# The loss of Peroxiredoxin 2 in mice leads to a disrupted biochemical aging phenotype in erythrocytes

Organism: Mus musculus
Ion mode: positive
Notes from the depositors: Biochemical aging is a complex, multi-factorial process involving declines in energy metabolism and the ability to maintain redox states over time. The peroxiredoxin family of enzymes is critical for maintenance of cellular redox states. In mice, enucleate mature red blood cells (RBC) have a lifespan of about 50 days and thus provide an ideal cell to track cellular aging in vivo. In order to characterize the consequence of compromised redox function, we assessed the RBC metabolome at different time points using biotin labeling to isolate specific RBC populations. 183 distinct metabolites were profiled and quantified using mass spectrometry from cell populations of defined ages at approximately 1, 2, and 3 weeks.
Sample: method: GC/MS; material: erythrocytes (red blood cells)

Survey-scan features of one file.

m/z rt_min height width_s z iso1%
265.2 7.84 2.4e5 1 - -
369.2 7.84 2.0e5 2 1 29
168.1 7.84 2.0e5 1 1 15
484.2 7.84 1.9e5 1 - -
104.1 7.84 1.8e5 2 - -
55.0 7.84 1.7e5 2 - -
267.1 7.84 1.6e5 1 - -
221.2 7.84 1.4e5 2 - -
279.5 7.84 1.3e5 1 - -
249.1 7.84 1.3e5 1 - -
353.2 7.84 1.2e5 1 - -
251.1 7.84 9.9e4 1 - -
89.1 7.84 8.9e4 2 - -
118.1 7.84 7.6e4 2 - -
371.2 7.84 7.4e4 1 - -
132.4 7.84 7.4e4 2 - -
72.2 7.84 2.4e5 4 - -
206.1 7.84 1.5e5 1 - -
71.2 7.84 1.1e5 2 - -
355.1 7.84 1.0e5 1 1 32
211.2 7.84 8.0e4 1 - -
171.1 7.86 7.4e4 1 - -
170.2 7.87 2.0e5 1 - -
233.2 7.88 2.1e5 1 - -
245.1 7.88 1.6e5 1 - -
265.3 7.88 8.8e4 2 - -
96.1 7.88 8.3e4 3 - -
76.1 7.88 7.4e4 3 - -
131.1 7.88 7.0e4 2 - -
191.1 7.89 1.8e5 1 - -
72.1 7.89 1.8e5 3 - -
190.1 7.89 1.5e5 1 - -
189.2 7.89 1.4e5 2 - -
55.1 7.89 1.1e5 1 - -
59.1 7.89 1.0e5 1 - -
101.1 7.89 9.7e4 1 - -
341.0 7.89 8.3e4 2 1 32
117.0 7.89 7.5e4 1 1 14
146.5 7.89 1.9e5 1 - -
133.0 7.89 1.5e5 2 - -
